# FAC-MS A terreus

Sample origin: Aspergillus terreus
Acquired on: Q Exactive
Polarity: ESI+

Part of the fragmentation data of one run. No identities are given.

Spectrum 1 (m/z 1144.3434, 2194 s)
m/e  norm. int.
382.1176  100.0
249.0661  35.2
105.0340  34.2
383.1223  12.1
134.0603  8.7
364.1078  5.8
338.1284  4.2
95.0498  2.8
250.0697  2.3
106.0374  1.2

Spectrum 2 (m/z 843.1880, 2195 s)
m/e  norm. int.
382.1187  100.0
105.0340  42.0
364.1078  31.3
249.0661  17.2
383.1222  9.9
365.1099  3.0
134.0602  2.1
95.0497  2.1
368.1393  1.6

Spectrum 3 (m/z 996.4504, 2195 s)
m/e  norm. int.
382.1187  100.0
105.0340  37.2
249.0661  32.7
274.1804  24.5
383.1224  19.5
318.1701  13.3
148.0758  10.6
368.1395  8.5
364.1074  8.1
72.0816  8.1
345.2165  7.8
134.0603  5.9
300.1589  5.6
250.0698  5.3
389.2071  4.7
171.1131  4.5
417.2033  4.1
369.1432  3.8
373.2120  3.7
373.2478  3.4
143.1181  3.2
417.2402  3.1
256.1699  2.8
95.0498  2.6
365.1112  1.6
384.1239  1.5
106.0374  1.4
401.2463  1.4

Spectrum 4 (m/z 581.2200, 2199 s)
m/e  norm. int.
382.1187  100.0
105.0340  83.9
249.0661  71.4
134.0603  20.8
200.1072  19.6
383.1223  13.8
503.1971  11.8
364.1079  9.4
449.1508  7.9
250.0695  6.5
338.1285  6.4
158.0602  3.0
106.0374  2.8
95.0497  2.4
504.2006  2.4
233.0715  2.1
435.1335  2.0
83.0499  1.4
130.0654  1.4
106.0656  1.3
199.1306  1.3
464.1207  1.2
365.1110  1.1
450.1537  1.1
135.0638  1.1
201.1105  1.0
339.1129  1.0

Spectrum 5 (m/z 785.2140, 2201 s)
m/e  norm. int.
382.1189  100.0
105.0340  54.5
368.1394  45.0
249.0663  40.8
404.1008  24.3
383.1230  22.3
369.1428  10.3
134.0605  10.2
250.0699  9.1
226.2170  5.1
364.1084  4.3
152.1069  3.4
378.4167  3.3
405.1035  3.1
120.0811  3.1
422.1125  3.0
647.2686  2.9
224.1073  2.8
121.1017  2.7
423.2580  2.6
209.9706  2.6
211.1447  2.5
97.0655  2.5
240.1020  2.5
443.4695  2.4
526.9766  2.4
95.0496  2.3
453.9956  2.3

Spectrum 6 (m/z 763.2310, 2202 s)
m/e  norm. int.
382.1185  100.0
105.0340  63.4
249.0660  57.4
134.0602  16.1
364.1078  10.3
383.1219  9.4
338.1286  5.6
250.0695  3.2
95.0497  2.1
233.0712  1.6
106.0372  1.6

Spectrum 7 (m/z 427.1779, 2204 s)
m/e  norm. int.
382.1191  100.0
249.0663  73.0
105.0341  72.2
134.0604  20.0
383.1222  16.7
203.0343  13.3
364.1082  8.0
338.1288  5.9
250.0697  5.6
337.0700  4.7
309.0760  4.2
106.0375  3.8
355.0808  3.2
95.0498  2.2
365.1114  1.8
291.0656  1.7
233.0710  1.6
69.0708  1.5
347.1277  1.5
133.1014  1.4

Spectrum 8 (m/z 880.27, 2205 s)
m/e  norm. int.
382.1183  100.0
105.0339  54.5
249.0659  46.4
173.0962  29.4
134.0602  12.1
364.1076  8.8
383.1218  8.7
338.1280  4.4
191.1067  3.7
250.0694  2.7
329.1163  1.8
95.0496  1.8
155.0855  1.7
441.1552  1.5
106.0373  1.4
77.0393  1.3
363.1217  1.3
106.0656  1.1
233.0711  1.0

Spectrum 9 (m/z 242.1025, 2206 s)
m/e  norm. int.
210.0762  100.0
200.1072  31.6
201.1106  10.4
158.0602  9.5
211.0797  7.3
225.0660  6.1
95.0861  2.4
182.0964  2.3
159.0634  2.1
109.1016  1.9
123.0807  1.7
172.1123  1.7
81.0706  1.6
107.0860  1.4
200.2013  1.2
132.0445  1.2
121.1015  1.2
113.0601  1.1
97.0653  1.1
195.0527  1.1
111.0808  1.1

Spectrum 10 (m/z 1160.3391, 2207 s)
m/e  norm. int.
382.1170  100.0
249.0659  28.4
105.0339  28.2
383.1221  5.9
134.0602  5.8
364.1075  4.5
381.0868  3.4
338.1283  3.3
380.1033  2.6
95.0497  2.1
353.0916  1.9
250.0692  1.1

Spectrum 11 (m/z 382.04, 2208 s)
m/e  norm. int.
105.0340  100.0
249.0660  85.7
134.0602  38.4
364.1078  11.9
250.0695  5.6
338.1286  3.8
106.0373  3.0
106.0655  2.4
77.0393  2.4
95.0497  2.1
233.0711  2.0
135.0636  1.2

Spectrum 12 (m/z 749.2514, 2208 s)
m/e  norm. int.
368.1390  100.0
382.1188  32.0
249.0661  29.7
105.0340  23.2
369.1427  10.3
120.0812  9.2
134.0603  4.9
383.1222  3.4
364.1078  2.6
277.0848  2.1
250.0694  1.9
338.1280  1.4
351.1125  1.1

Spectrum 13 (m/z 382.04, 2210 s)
m/e  norm. int.
105.0339  100.0
249.0659  86.8
134.0602  38.9
364.1077  11.3
338.1284  4.7
250.0694  4.6
106.0655  2.7
77.0393  2.5
95.0497  2.4
106.0373  2.2
233.0710  1.9

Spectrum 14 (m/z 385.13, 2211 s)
m/e  norm. int.
105.0339  100.0
106.0372  70.2
251.0721  68.4
250.0694  62.3
134.0601  36.2
135.0634  31.6
249.0659  25.7
366.1140  18.1
385.1275  12.7
107.0407  11.1
252.0749  9.9
107.0380  7.4
136.0675  5.5
340.1338  5.3
95.0497  3.9
382.1185  3.8
367.1155  3.5
106.0654  3.1
96.0530  2.3
107.0688  2.2
77.0393  2.1
238.0976  1.7
234.0744  1.5
341.1187  1.4
235.0775  1.4
78.0426  1.3
108.0411  1.1
341.1382  1.1

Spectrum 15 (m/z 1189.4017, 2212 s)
m/e  norm. int.
382.1176  100.0
105.0340  14.8
249.0660  13.8
383.1218  12.5
134.0602  3.1
364.1078  2.5
338.1280  2.1
95.0498  1.3

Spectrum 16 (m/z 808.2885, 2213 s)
m/e  norm. int.
382.1187  100.0
105.0341  21.7
249.0663  19.4
383.1221  8.8
134.0603  4.2
338.1289  2.6
364.1081  2.5
250.0698  1.5

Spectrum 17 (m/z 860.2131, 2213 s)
m/e  norm. int.
382.1183  100.0
105.0339  19.5
364.1075  17.1
383.1219  10.3
249.0659  8.2
365.1110  2.3

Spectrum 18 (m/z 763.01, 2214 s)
m/e  norm. int.
382.1181  100.0
105.0339  65.0
249.0659  58.3
134.0602  17.0
364.1076  8.3
338.1284  5.4
383.1217  5.0
95.0497  1.8
250.0697  1.6
233.0712  1.5
106.0655  1.3
77.0393  1.2
106.0373  1.1

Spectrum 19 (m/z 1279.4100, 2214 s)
m/e  norm. int.
173.0963  100.0
382.1185  22.0
174.0996  14.1
155.0857  8.9
383.1218  6.7
249.0661  4.9
105.0340  4.9
481.1501  4.8
377.1384  3.7
329.1171  2.9
345.1119  2.5
158.0728  2.1
191.1068  1.4
317.1176  1.4
482.1542  1.3
405.1341  1.2
349.1431  1.2
378.1408  1.1
156.0891  1.1
134.0601  1.1

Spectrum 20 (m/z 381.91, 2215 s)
m/e  norm. int.
105.0340  100.0
249.0660  88.9
134.0602  39.1
364.1080  11.7
338.1286  5.1
77.0393  2.9
95.0497  2.8
250.0693  2.7
106.0656  2.6
233.0712  2.0
106.0374  1.5

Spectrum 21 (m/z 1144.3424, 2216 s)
m/e  norm. int.
382.1174  100.0
249.0660  28.3
105.0340  27.1
383.1223  14.8
763.2301  14.1
764.2333  7.6
134.0602  7.1
364.1077  4.3
338.1284  3.0
765.2363  2.1
95.0497  1.9
250.0695  1.6
384.1250  1.0

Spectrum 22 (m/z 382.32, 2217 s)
m/e  norm. int.
105.0339  100.0
249.0658  83.6
134.0601  40.2
250.0693  12.0
364.1076  9.4
106.0372  6.9
338.1280  4.4
106.0655  3.1
365.1108  2.4
135.0634  2.3
95.0496  2.3
77.0392  2.3
233.0712  1.7

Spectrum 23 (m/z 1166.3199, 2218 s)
m/e  norm. int.
404.1014  100.0
383.1220  59.5
382.1186  51.2
384.1250  39.1
105.0340  26.8
249.0662  17.5
385.1280  14.9
250.0695  13.2
405.1047  12.9
106.0374  10.3
422.1122  6.2
251.0731  5.2
134.0604  4.6
386.1301  4.4
95.0498  3.1
365.1111  2.7
135.0637  1.6
439.0818  1.1
364.1089  1.1
438.0782  1.1
338.1295  1.1

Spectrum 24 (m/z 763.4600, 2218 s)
m/e  norm. int.
382.1185  100.0
105.0340  77.3
249.0661  63.5
383.1220  21.2
134.0602  18.9
364.1077  7.7
250.0695  7.4
338.1287  5.2
106.0373  3.6
77.0393  1.9
95.0498  1.8
365.1116  1.6
233.0712  1.6
106.0655  1.5
135.0636  1.1

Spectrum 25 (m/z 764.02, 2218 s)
m/e  norm. int.
382.1183  100.0
105.0339  75.4
249.0659  63.3
383.1218  27.3
134.0602  19.3
250.0694  9.9
364.1076  7.5
338.1284  5.9
106.0373  4.9
95.0497  2.1
233.0712  2.0
365.1115  2.0
135.0633  1.4
339.1323  1.3
106.0656  1.1
77.0392  1.1
339.1123  1.0

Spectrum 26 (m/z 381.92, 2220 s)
m/e  norm. int.
105.0340  100.0
249.0661  86.9
134.0603  38.7
364.1081  10.4
338.1285  4.7
250.0699  2.9
106.0657  2.4
77.0394  2.3
95.0498  2.1
233.0711  1.9
106.0374  1.7

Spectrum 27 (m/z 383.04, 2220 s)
m/e  norm. int.
105.0340  100.0
249.0662  79.0
134.0603  39.1
250.0697  14.6
364.1082  8.1
106.0374  7.8
365.1116  3.7
338.1289  3.7
135.0636  3.3
95.0498  3.0
106.0657  2.7
77.0393  2.6
233.0715  1.7
339.1327  1.3
339.1118  1.1

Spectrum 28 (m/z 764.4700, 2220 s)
m/e  norm. int.
382.1185  100.0
105.0340  99.9
249.0660  75.7
383.1218  71.2
250.0695  28.5
134.0602  26.1
106.0373  15.6
384.1250  8.2
364.1080  7.4
338.1284  6.2
365.1114  5.1
135.0635  4.8
339.1315  3.7
95.0497  2.9
77.0393  2.3
251.0726  1.8
106.0656  1.7
233.0712  1.6

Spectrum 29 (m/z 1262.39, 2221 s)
m/e  norm. int.
382.1172  100.0
763.2299  37.8
383.1219  29.1
249.0659  23.7
105.0340  22.4
764.2330  19.0
134.0602  5.9
765.2358  5.6
250.0694  4.4
1144.3419  4.1
1145.3445  3.2
364.1076  3.1
384.1250  2.9
338.1280  2.4
95.0497  2.3
106.0373  1.7
173.0962  1.5
1146.3474  1.3
365.1112  1.2
766.2381  1.1
106.0656  1.0

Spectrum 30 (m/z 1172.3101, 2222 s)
m/e  norm. int.
382.1183  100.0
105.0339  51.6
249.0659  41.9
436.0388  26.5
383.1218  25.2
364.1072  14.3
454.0496  13.8
410.0445  11.5
134.0601  11.2
250.0693  7.1
435.0417  7.1
428.0556  6.1
456.0495  5.7
817.1512  5.7
714.1174  5.3
95.0497  5.1
394.0116  4.9
438.0400  4.8
799.1424  4.8
437.0414  4.3
455.0529  3.7
694.1054  3.5
695.1088  3.5
801.1411  3.4
800.1440  3.2
106.0373  3.1
365.1103  2.9
411.0471  2.9

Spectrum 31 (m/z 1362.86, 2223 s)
m/e  norm. int.
382.1187  100.0
249.0662  37.0
105.0341  30.8
383.1222  26.9
436.0395  24.3
364.1075  11.3
817.1515  10.8
454.0492  10.5
410.0444  9.6
437.0421  8.7
134.0604  7.5
435.0430  6.9
799.1397  6.9
818.1522  6.8
250.0698  5.0
800.1453  4.2
455.0527  4.2
801.1408  3.7
95.0498  3.6
338.1280  3.5
695.1126  3.5
456.0497  3.5
438.0423  3.3
694.1072  3.3
428.0556  3.2
384.1250  3.1
365.1115  2.9
696.1102  2.9

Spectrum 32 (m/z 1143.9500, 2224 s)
m/e  norm. int.
382.1173  100.0
249.0659  34.7
105.0339  33.5
134.0602  8.5
383.1220  5.6
364.1077  5.5
338.1282  4.1
95.0497  2.1
250.0694  1.1
106.0656  1.0

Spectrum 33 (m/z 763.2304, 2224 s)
m/e  norm. int.
382.1185  100.0
105.0340  68.8
249.0660  66.0
134.0602  18.3
383.1220  9.6
364.1078  7.6
338.1286  5.3
250.0695  3.4
106.0373  2.5
95.0497  1.8
106.0655  1.5
233.0712  1.4
77.0393  1.3

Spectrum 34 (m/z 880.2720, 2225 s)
m/e  norm. int.
382.1186  100.0
105.0340  42.7
249.0661  39.4
173.0963  17.3
383.1221  12.2
134.0602  9.4
364.1080  5.9
338.1284  3.8
763.2312  3.7
250.0694  2.5
95.0497  1.6
764.2324  1.5
233.0710  1.2
106.0656  1.0

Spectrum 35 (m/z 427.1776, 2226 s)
m/e  norm. int.
382.1188  100.0
105.0340  74.8
249.0662  68.5
134.0603  20.3
383.1222  14.6
364.1079  8.2
250.0700  6.2
338.1286  5.0
106.0374  3.8
233.0711  2.6
296.2951  2.0
95.0498  1.5
365.1113  1.4
106.0657  1.1
77.0394  1.0

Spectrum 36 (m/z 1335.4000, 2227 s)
m/e  norm. int.
382.1171  100.0
249.0659  28.8
105.0339  24.8
383.1219  23.0
134.0602  6.4
364.1073  4.3
250.0695  4.2
338.1280  2.8
95.0497  2.6
384.1248  2.3
106.0373  1.7
106.0656  1.1

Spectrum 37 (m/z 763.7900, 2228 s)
m/e  norm. int.
382.1185  100.0
105.0339  72.1
249.0660  60.2
383.1219  22.1
134.0602  17.7
250.0694  7.6
364.1075  7.6
106.0373  4.7
338.1284  4.6
95.0497  2.4
233.0709  2.0
365.1116  1.6
77.0393  1.6
106.0656  1.5
135.0636  1.2
339.1317  1.2

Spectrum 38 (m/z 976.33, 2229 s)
m/e  norm. int.
463.1297  100.0
382.1194  24.3
389.0923  20.2
210.0553  18.8
431.1402  17.8
105.0340  16.9
250.0867  16.8
403.1458  16.4
517.1757  15.5
435.1349  13.9
85.0404  13.9
198.0914  12.4
389.1288  8.3
170.0966  8.1
449.1508  8.0
471.1709  7.8
464.1337  7.5
194.0602  7.0
83.0499  6.8
222.0924  6.8
407.1395  6.2
184.0763  6.2
462.1460  6.0
507.1927  5.7
459.1367  5.3
210.0915  5.3
182.0969  5.3
406.0952  5.2

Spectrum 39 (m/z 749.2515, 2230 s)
m/e  norm. int.
368.1390  100.0
382.1188  35.8
249.0661  30.4
105.0340  23.5
369.1428  8.8
120.0812  8.6
134.0603  5.0
383.1221  3.2
364.1079  2.3
277.0850  2.3
338.1284  1.9
250.0700  1.7

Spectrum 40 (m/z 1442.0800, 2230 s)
m/e  norm. int.
382.1187  100.0
249.0663  21.5
105.0341  19.6
383.1222  14.8
463.1292  3.2
364.1071  3.0
250.0694  2.2
1002.8110  2.1
1271.3756  2.0
1255.0520  1.9
384.1254  1.8
204.2611  1.8
430.7920  1.8
134.0601  1.7
468.0279  1.7
687.0796  1.7
142.0139  1.5
102.1198  1.5
106.9186  1.4

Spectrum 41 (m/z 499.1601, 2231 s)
m/e  norm. int.
173.0962  100.0
191.1067  39.6
155.0856  12.2
174.0995  8.4
192.1100  3.3
145.1013  2.3
317.1169  1.8
158.0727  1.7
335.1273  1.2
329.1165  1.2

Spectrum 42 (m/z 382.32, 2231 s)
m/e  norm. int.
105.0340  100.0
249.0660  84.2
134.0602  40.7
250.0696  11.3
364.1078  10.0
106.0373  6.9
338.1289  4.5
135.0635  2.6
106.0657  2.5
365.1115  2.2
95.0498  2.2
77.0394  2.1
233.0717  1.9

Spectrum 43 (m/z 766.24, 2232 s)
m/e  norm. int.
105.0340  100.0
383.1219  91.1
384.1249  58.8
249.0661  54.9
250.0696  49.9
382.1188  48.8
106.0373  36.9
134.0603  23.9
251.0725  16.7
135.0636  10.5
385.1278  9.8
365.1115  6.5
339.1319  4.6
364.1080  4.6
366.1143  4.4
338.1283  3.6
95.0497  3.3
107.0413  2.9
340.1353  2.7
252.0748  2.2
106.0656  2.0
107.0381  2.0
77.0394  1.6
233.0713  1.5
234.0746  1.2

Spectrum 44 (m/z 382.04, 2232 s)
m/e  norm. int.
105.0340  100.0
249.0661  87.4
134.0602  38.7
364.1078  11.1
250.0696  5.6
338.1286  4.8
106.0374  2.8
106.0655  2.6
77.0393  2.6
95.0497  2.5
233.0710  1.9
135.0635  1.3

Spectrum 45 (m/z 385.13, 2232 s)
m/e  norm. int.
105.0340  100.0
106.0373  73.7
251.0724  69.1
250.0696  63.1
134.0603  36.0
135.0636  31.4
249.0662  23.9
366.1143  16.4
385.1280  12.5
107.0407  11.1
252.0749  10.6
107.0381  7.9
340.1353  6.9
136.0668  5.9
95.0497  4.0
367.1161  3.8
106.0655  3.4
77.0393  2.5
107.0689  2.1
96.0531  1.8
108.0413  1.5
234.0747  1.2
341.1376  1.1
78.0427  1.1
341.1202  1.1
235.0774  1.0

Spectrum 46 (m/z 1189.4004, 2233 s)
m/e  norm. int.
382.1176  100.0
249.0661  15.1
105.0340  14.7
383.1222  11.5
134.0602  3.2
364.1078  2.4
338.1283  2.2
95.0498  1.2

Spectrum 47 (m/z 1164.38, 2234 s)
m/e  norm. int.
382.1183  100.0
383.1207  84.0
105.0339  39.9
384.1249  34.2
249.0659  32.5
250.0695  15.5
106.0373  9.7
134.0602  8.3
385.1277  5.2
438.0769  4.4
364.1077  4.2
95.0497  4.2
404.1010  4.1
365.1110  3.6
251.0724  3.6
338.1283  3.2
456.0877  2.9
420.0661  2.4
339.1313  2.3
135.0635  2.1
439.0797  1.5
801.1769  1.2
366.1149  1.1
106.0656  1.1
233.0709  1.0

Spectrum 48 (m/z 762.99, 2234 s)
m/e  norm. int.
382.1183  100.0
105.0339  62.7
249.0659  57.1
134.0602  16.4
364.1079  7.3
338.1282  5.2
383.1219  4.2
233.0711  1.7
250.0693  1.5
95.0497  1.5
106.0656  1.1
77.0393  1.1

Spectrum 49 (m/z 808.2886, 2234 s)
m/e  norm. int.
382.1179  100.0
105.0339  21.7
249.0660  19.1
383.1218  10.5
134.0602  4.2
364.1077  2.8
338.1281  2.3
250.0698  1.1

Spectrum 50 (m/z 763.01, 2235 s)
m/e  norm. int.
382.1183  100.0
105.0339  68.0
249.0658  60.9
134.0601  17.0
364.1078  7.6
338.1281  5.5
383.1220  3.6
77.0392  1.4
233.0710  1.4
106.0655  1.4
95.0497  1.3
250.0694  1.0

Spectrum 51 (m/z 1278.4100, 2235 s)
m/e  norm. int.
173.0964  100.0
191.1069  66.1
382.1188  31.1
481.1504  10.7
155.0858  7.8
249.0661  6.4
174.0997  6.1
105.0340  5.9
377.1384  4.2
383.1221  4.1
192.1102  3.5
329.1169  2.8
345.1117  2.7
158.0728  2.4
427.1036  2.2
405.1342  2.1
363.1223  1.9
145.1015  1.7
499.1605  1.6
317.1177  1.5
134.0602  1.2
364.1069  1.2
482.1518  1.2
349.1437  1.2
309.0612  1.1
